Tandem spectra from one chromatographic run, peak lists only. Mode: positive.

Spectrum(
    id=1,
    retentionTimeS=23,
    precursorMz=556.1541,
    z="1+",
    ions=[(98.9754,4),(116.9851,2),(158.9965,4),(170.9962,2),(186.0073,7),(187.0276,6),(199.0280,2),(201.0070,6),(204.0175,3),(219.0173,8),(228.0178,4),(237.0278,6),(246.0289,15),(247.0485,14),(265.0593,87),(283.0706,17),(307.0697,100),(319.0686,4),(325.0811,4),(337.0804,6),(376.0911,41),(394.1018,8)]
)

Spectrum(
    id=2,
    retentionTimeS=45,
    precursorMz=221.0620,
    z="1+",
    ions=[(107.0602,2),(108.0681,5),(133.0643,1),(133.1006,1),(135.0805,2),(147.0441,2),(147.0802,2),(158.0600,2),(159.0797,1),(161.0597,1),(161.0962,2),(163.0758,1),(169.0629,1),(175.0741,1),(175.0881,3),(185.0820,20),(186.0899,61),(203.0229,1),(203.1059,1),(221.0589,100)]
)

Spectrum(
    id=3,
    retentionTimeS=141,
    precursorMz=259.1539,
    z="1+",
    ions=[(79.0544,31),(93.0699,49),(95.0491,37),(95.0856,30),(97.0648,73),(101.0598,100),(107.0854,39),(111.0805,71),(121.1012,72),(125.0597,29),(131.0855,39),(139.0753,53),(149.0961,53),(153.0908,33),(167.1066,32),(177.0911,40),(177.1275,35),(181.0860,38),(195.1016,43),(205.1224,58),(223.0974,30),(223.1322,52)]
)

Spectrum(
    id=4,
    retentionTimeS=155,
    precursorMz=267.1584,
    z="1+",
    ions=[(93.0700,5),(97.0649,9),(99.0442,13),(107.0855,5),(109.0648,9),(123.0804,5),(125.0597,19),(139.0503,7),(139.0751,5),(145.1012,7),(161.0962,6),(185.1326,8),(191.1071,6),(203.1068,8),(203.1431,7),(207.1010,8),(221.1178,6),(221.1531,6),(231.1020,5),(249.1119,12),(249.1476,12),(267.1569,100)]
)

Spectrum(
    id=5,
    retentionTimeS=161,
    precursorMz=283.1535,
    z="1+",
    ions=[(93.0700,6),(95.0492,70),(97.0649,6),(99.0441,26),(107.0855,6),(109.0648,17),(111.0805,9),(113.0596,7),(123.0804,8),(139.0754,14),(145.1011,6),(153.0910,22),(161.0955,6),(165.0910,7),(205.1222,11),(207.1018,8),(225.1118,13),(229.1226,6),(237.0851,6),(247.1328,12),(265.1423,33),(283.1516,100)]
)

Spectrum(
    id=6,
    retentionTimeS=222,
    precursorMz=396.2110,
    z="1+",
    ions=[(136.0502,3),(148.0503,11),(218.1288,82),(264.1706,100)]
)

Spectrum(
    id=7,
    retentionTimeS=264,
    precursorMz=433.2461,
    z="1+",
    ions=[(81.0701,66),(83.0491,38),(93.0700,66),(95.0491,50),(95.0855,78),(99.0439,95),(107.0855,69),(109.0647,61),(109.1013,39),(118.0498,99),(119.0855,68),(121.1009,53),(123.0802,96),(125.0961,100),(133.1010,53),(135.0803,48),(137.0957,53),(149.0959,59),(161.0963,46),(165.0910,60),(389.2315,61),(415.2454,48)]
)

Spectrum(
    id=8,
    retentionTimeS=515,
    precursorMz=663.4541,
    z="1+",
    ions=[(251.0466,3),(327.0776,41),(383.1403,67),(439.2027,86),(495.2652,100),(551.3278,28),(607.3903,17),(663.4530,5)]
)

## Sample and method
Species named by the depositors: Homo sapiens
Acquired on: Q Exactive
Study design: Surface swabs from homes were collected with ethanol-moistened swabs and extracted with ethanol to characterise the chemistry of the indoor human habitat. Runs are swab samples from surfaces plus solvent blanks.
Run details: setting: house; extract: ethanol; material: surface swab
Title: Homechem LCMS data
Tags: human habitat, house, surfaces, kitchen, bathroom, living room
